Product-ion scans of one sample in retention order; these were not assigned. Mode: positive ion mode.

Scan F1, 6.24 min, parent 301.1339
mz,intensity
125.1321,39
132.0230,63
154.0034,21
174.8015,20
175.1485,44
185.1910,39
189.0166,51
238.2195,69
245.1354,68
253.2166,58
257.1238,60
259.0261,49
264.2622,42
277.1563,14
281.1426,33
282.2748,100
283.1437,61
283.1734,82
283.2372,56
283.2841,19
299.2667,48

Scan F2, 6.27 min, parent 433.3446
mz,intensity
97.0660,13
113.0476,9
143.1037,14
145.1210,100
146.1119,18
151.0810,9
167.1448,10
179.1412,11
201.1442,11
211.0907,10
217.1391,10
217.1922,19
233.0722,11
265.1387,6
271.2038,9
273.1792,13
275.1965,10
281.1987,14
297.2148,9
307.1754,8
321.2383,6
337.3007,17
367.2149,6
367.2752,8
379.2622,5
385.2635,6
387.3487,11
388.3004,13
396.2917,7
398.2951,6
409.2755,6
413.2852,6
431.2231,7
431.2502,6
431.2807,7
431.3399,29

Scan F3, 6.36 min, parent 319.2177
mz,intensity
107.0852,59
109.0973,100
128.9653,59
141.0869,49
151.0702,75
169.1422,60
257.1930,88
263.0829,49
273.1864,65
275.1771,53
283.2191,75
301.1882,54
301.2367,84
301.3019,96
302.2340,97

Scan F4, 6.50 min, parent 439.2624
mz,intensity
90.9748,5
107.0810,8
115.1074,4
131.0724,5
151.0965,4
175.1420,5
177.0762,5
189.0882,5
198.1163,4
198.1876,6
201.1521,5
207.1284,5
231.2083,5
237.7493,5
239.0639,4
239.0821,6
239.1251,12
240.1257,5
251.1404,5
255.1563,4
259.0768,4
263.2003,5
277.1477,4
281.1387,5
285.0990,4
293.2134,4
297.1802,4
365.2271,7
367.2292,4
379.3598,5
403.1024,6
403.2563,5
423.2361,4
423.2716,5
437.2795,9
439.2666,100

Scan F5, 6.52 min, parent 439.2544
mz,intensity
101.0968,39
125.0997,69
133.0916,28
159.1112,54
161.0925,38
201.1302,30
211.0019,33
221.1396,35
223.0954,76
237.0709,36
237.1128,40
238.1042,27
239.0794,60
239.1279,72
242.1557,36
247.1288,36
261.2580,41
279.2351,43
279.2660,33
295.1533,33
295.2182,28
301.2187,31
302.2021,39
309.2066,34
311.1646,47
311.1986,31
316.0724,28
323.2077,63
352.1960,30
360.9475,39
421.2878,79
421.3504,51
422.3149,34
423.3493,33
437.0692,33
437.2931,100

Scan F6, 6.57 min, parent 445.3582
mz,intensity
93.0670,4
98.0654,4
121.1015,3
125.0623,3
143.0670,4
153.0931,5
161.0940,3
175.1118,5
185.1369,4
191.1085,9
191.1458,3
223.0251,4
227.1376,5
229.1496,4
233.2217,5
241.1393,4
247.2487,4
251.1843,6
270.1916,3
273.1851,3
287.2022,5
288.1991,4
288.2369,4
301.2593,4
303.2226,3
319.1076,5
336.1388,4
353.2401,4
425.3363,6
427.3557,27
428.3559,17
432.2928,3
433.3077,4
442.9341,3
443.2372,7
443.3343,100

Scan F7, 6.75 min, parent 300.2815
mz,intensity
125.0527,70
151.1505,52
159.1237,64
164.1553,43
179.1364,50
179.1817,100
235.2481,38
239.1227,50
239.1759,42
240.2658,46
245.2285,76
256.1892,66
257.2538,57
263.1915,26
264.2686,51
281.1313,52
281.2199,51
281.2498,60
282.2238,38
282.2836,98
283.2577,56
298.2625,42

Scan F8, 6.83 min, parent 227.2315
mz,intensity
97.0970,100
99.0419,27
109.0942,30
111.1030,20
112.1223,36
125.1188,14
127.1155,15
151.1530,17
153.1628,17
175.1438,21
191.1413,17
191.1707,15
193.1625,25

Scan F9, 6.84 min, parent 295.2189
mz,intensity
109.0957,22
143.0603,14
181.0800,17
182.0840,11
199.0892,10
207.1739,9
237.1058,8
249.0604,14
249.1653,8
252.8829,5
277.1766,12
277.2195,11
279.2117,15
293.1311,6
293.2195,12
295.2218,100

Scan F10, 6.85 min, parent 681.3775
mz,intensity
165.0849,3
187.1493,6
191.1064,4
199.1343,6
201.1203,5
207.1353,4
217.1401,5
225.1482,4
227.1198,4
231.2103,4
233.0803,4
237.1216,4
239.1043,3
239.1275,5
240.1198,4
249.1532,3
249.2439,4
251.1170,3
291.1614,3
295.2343,4
311.2305,4
322.2426,3
347.2156,3
376.2578,4
406.0689,3
457.3280,3
465.2478,16
466.2482,5
493.2644,4
494.2814,5
512.3308,5
663.4629,4
663.4785,4
678.4869,4
679.4361,9
681.3795,100

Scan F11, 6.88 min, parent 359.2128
mz,intensity
117.0532,7
118.8757,2
137.1308,5
139.1419,5
151.1117,2
163.0788,5
163.1472,3
165.0645,4
169.0041,3
188.1395,4
209.0753,6
237.2133,1
249.2139,6
251.0534,5
277.2509,4
279.1696,2
283.1775,2
295.2718,4
311.2504,5
313.2736,6
339.2600,4
341.1628,4
341.2461,2
342.3063,4
352.8119,2
354.1301,2
357.1762,8
357.3297,4
359.2168,100

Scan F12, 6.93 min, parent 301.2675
mz,intensity
95.0874,7
96.0894,8
107.0861,13
109.1000,9
121.1048,16
123.1211,4
128.9179,5
135.1192,4
137.1224,5
161.1317,6
181.1452,7
199.1745,10
213.1803,8
219.2074,17
235.1291,7
237.2212,35
238.2157,7
241.1375,6
255.2356,5
257.2306,6
267.1674,6
277.0298,5
281.2634,8
282.2386,5
282.2877,5
283.2627,100
284.2627,9
285.2058,9
285.2573,7
291.0663,6

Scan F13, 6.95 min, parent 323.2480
mz,intensity
109.0971,37
167.1073,41
181.0767,12
185.0787,46
191.1434,44
207.1162,44
215.1830,34
225.7634,12
251.2365,33
279.2686,27
305.7408,28
306.8228,22
307.2650,100
320.0014,17
321.1569,39
321.2054,61

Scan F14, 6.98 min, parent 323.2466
mz,intensity
98.9864,52
111.1174,22
123.0834,62
135.0827,83
191.0683,52
195.1398,62
199.0204,44
227.1953,59
277.2112,100
303.2213,27
307.2655,84

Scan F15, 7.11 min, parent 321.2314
mz,intensity
145.1023,46
167.0776,100
193.0790,75
202.0112,13
208.2040,78
217.0459,22
278.2043,31
303.2318,36
319.1500,72

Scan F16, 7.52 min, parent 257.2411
mz,intensity
85.0983,52
89.0574,60
95.0145,32
95.0832,43
97.0989,41
101.0569,48
102.9651,30
103.0706,33
109.1024,27
111.1136,100
117.0919,72
121.0916,42
123.1168,18
131.1037,39
165.0898,51
167.1407,31
173.1450,22
187.1749,52
189.9889,23
191.1792,29
201.1842,71
210.0035,48
211.1794,28
228.2023,48

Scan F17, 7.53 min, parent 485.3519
mz,intensity
95.0464,21
109.0475,24
123.1145,44
137.1281,42
141.0569,25
161.1351,50
163.1529,20
173.1255,31
175.0951,24
183.1060,32
189.1603,26
191.1910,33
192.1811,19
199.1245,22
203.1500,20
205.1999,20
213.1131,50
225.1535,26
227.1810,26
229.2005,24
231.1259,65
239.1357,28
247.1805,24
255.2244,25
261.2486,21
313.2734,71
355.2991,25
383.1761,20
425.2439,25
425.2778,26
425.3426,100
426.3461,30
426.3683,25
469.3497,31
483.3024,22
485.3575,57

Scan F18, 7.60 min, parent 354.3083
mz,intensity
95.0825,11
98.0448,4
99.0608,4
109.1012,7
113.0753,6
115.0711,7
131.0843,6
132.0916,6
137.1310,6
149.0993,6
149.1311,4
166.0846,7
173.1332,8
175.0991,6
183.1375,5
231.2139,5
235.2071,5
237.1694,5
239.1206,5
250.2291,6
257.1353,6
279.1653,7
290.2892,7
307.1923,5
309.3013,6
310.2547,4
313.2932,15
314.2975,11
321.3186,9
331.2420,5
331.3033,100
332.3043,27
335.2982,11
337.3092,5
352.1736,6
352.3134,5

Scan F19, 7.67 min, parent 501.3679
mz,intensity
97.1011,6
98.0692,4
107.0855,3
125.0953,6
143.1073,9
153.0916,4
171.0979,18
175.1459,3
187.0943,3
189.1079,11
191.1949,4
227.1304,85
228.0848,4
228.1301,14
229.1326,4
235.1132,5
243.1201,18
244.1259,5
245.1384,100
246.1361,8
255.2352,4
289.1535,4
313.2724,87
314.2751,22
315.2757,3
318.0631,4
341.3019,3
343.2738,3
360.3123,4
369.1299,4
463.3531,4
481.2898,5
481.3627,9
482.3634,9
483.3677,46
484.3697,20

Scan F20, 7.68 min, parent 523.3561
mz,intensity
123.0330,2
129.0914,3
165.0833,4
169.0849,2
179.0859,3
181.0895,2
183.1247,2
197.0803,3
211.0654,4
211.0936,2
219.1446,3
228.1836,3
229.1366,4
247.1312,3
250.1303,3
263.9722,3
267.1148,2
273.1682,2
278.1528,2
297.2012,4
311.3034,3
313.2729,5
405.2654,2
409.2675,2
421.2616,4
475.2336,4
477.3273,4
483.2617,2
503.3665,4
509.4166,2
517.3635,3
521.2441,5
521.3350,10
521.3575,10
521.4145,5
523.3585,100

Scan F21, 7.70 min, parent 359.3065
mz,intensity
95.0838,7
97.0987,11
109.0830,7
111.1186,9
117.0856,8
123.1089,8
124.1211,8
141.1552,8
173.1149,9
193.0542,5
202.1142,8
249.2560,7
250.2586,8
267.2690,51
268.2505,7
268.2833,9
270.2350,9
285.2732,10
341.2701,13
341.3059,100
342.2548,5
342.3073,14

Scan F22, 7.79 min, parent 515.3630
mz,intensity
91.0574,19
109.1014,20
133.1008,26
161.1315,19
163.0709,22
169.1038,20
173.1347,32
175.1465,46
179.1384,18
185.1273,18
187.1438,54
188.1408,18
189.1595,27
191.1752,100
193.1466,21
203.1266,22
203.1490,18
203.1832,18
204.1790,31
205.1655,42
207.1473,19
217.1598,20
217.1993,22
233.1595,22
247.1682,38
283.2113,19
307.2155,19
335.3332,23
377.3193,22
378.2949,22
395.2865,22
395.3349,33
396.3335,20
437.3283,19
438.3354,25
497.3596,18

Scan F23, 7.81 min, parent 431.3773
mz,intensity
83.0857,7
91.0577,10
95.0811,6
132.0962,6
135.0813,6
135.1197,7
151.1475,4
163.1125,9
165.0993,9
166.0900,13
179.1410,5
185.1343,6
213.1631,7
231.1696,5
231.2033,5
241.1930,4
252.1905,7
261.1777,4
286.2624,4
289.1333,7
289.1883,9
297.2683,4
301.1785,4
341.1864,5
373.1991,7
394.3991,6
395.3710,19
396.3651,12
409.2742,5
413.2934,6
413.3158,8
413.3746,100
414.3790,35
429.1624,5
429.3727,6
431.3806,24

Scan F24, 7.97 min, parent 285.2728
mz,intensity
97.0659,5
97.0982,9
100.1170,5
110.1133,5
111.1149,4
123.0783,5
123.1135,6
125.0948,3
127.1477,4
139.1145,7
141.1627,3
149.1326,7
153.1173,3
157.1236,3
160.1411,6
169.1989,3
181.1642,7
217.1362,3
225.2009,3
233.2246,3
265.2483,4
267.1954,5
283.1428,4
285.2770,100

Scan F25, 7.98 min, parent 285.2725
mz,intensity
93.0734,19
95.0842,50
100.1291,16
101.0579,66
103.0725,76
107.0890,44
137.0544,28
143.1045,41
163.1520,34
173.1486,62
185.1553,61
186.1839,24
191.1923,43
210.1948,29
229.2153,100
237.2254,26
248.2352,28
249.1890,41
268.2602,36

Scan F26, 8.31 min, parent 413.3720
mz,intensity
95.0842,7
97.0627,8
97.0945,7
109.0986,10
147.1165,9
149.1315,10
159.1172,28
160.1188,10
171.1021,8
173.1299,18
177.1251,7
185.1348,8
189.1624,8
199.1502,14
201.1669,11
213.1584,13
223.0864,7
231.1735,15
239.2337,10
240.1570,7
240.2118,12
241.1849,7
243.2067,8
247.2285,8
255.2241,7
263.2765,10
273.2201,8
274.2639,7
275.2326,9
283.2373,16
297.2226,7
353.3167,7
395.3644,40
396.3661,32
411.3640,14
413.3733,100

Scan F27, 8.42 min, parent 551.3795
mz,intensity
137.0587,2
164.0529,2
205.0936,2
221.0660,2
237.1028,2
239.1204,3
240.1227,2
249.0801,2
282.2822,1
294.1513,3
295.1478,5
301.2804,1
307.1541,2
313.2788,2
333.2072,2
333.9517,3
337.1045,2
355.3298,1
364.7485,2
384.9303,2
405.2737,2
415.1150,2
415.2065,2
455.2947,2
481.2297,2
513.3960,1
526.1298,2
531.0717,2
533.3803,2
535.3324,2
536.4514,2
547.4898,2
549.2681,2
549.3742,3
549.4189,4
551.3873,100

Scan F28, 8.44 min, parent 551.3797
mz,intensity
95.0849,32
131.0690,39
184.8764,32
197.1927,11
199.1236,33
223.9230,12
239.1119,100
239.1305,99
240.1341,36
249.1509,34
249.8608,12
253.1334,11
257.2671,24
263.1262,23
265.1430,20
269.1200,30
273.1717,37
275.1157,41
278.1831,35
289.1526,18
293.1670,26
296.1475,20
313.2739,36
320.2211,30
322.2370,37
327.1770,22
345.1923,45
361.1947,21
394.3437,21
455.3437,22
493.1492,20
515.2982,28
547.4294,24
548.3853,18
549.3051,16
549.4050,53

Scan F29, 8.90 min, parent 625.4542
mz,intensity
227.9287,3
229.9238,4
269.9367,4
539.9985,5
622.0258,100
623.0303,55

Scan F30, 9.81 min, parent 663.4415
mz,intensity
114.8951,4
123.0474,4
136.0641,6
251.0527,9
327.0180,5
327.0753,25
328.0826,3
331.9825,5
349.1638,4
383.0354,4
383.1367,49
384.1469,8
385.1406,3
403.2534,4
413.0977,4
439.2004,46
440.2007,9
441.1999,6
492.2912,3
495.2624,74
496.2592,13
497.3196,3
498.2900,5
499.2757,3
551.2430,6
551.3341,37
552.3286,14
553.3190,10
607.2635,6
607.3883,39
607.5018,6
608.3148,5
608.3848,18
609.3660,4
661.3061,3
663.4462,100

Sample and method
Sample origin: Mus musculus
MS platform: maXis
Preparation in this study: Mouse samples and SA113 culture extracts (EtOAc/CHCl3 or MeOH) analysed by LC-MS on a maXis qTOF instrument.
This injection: group: G3
Project: Staphylococcus aureus SA113 - Mice atopic dermatitis experiments
Accession: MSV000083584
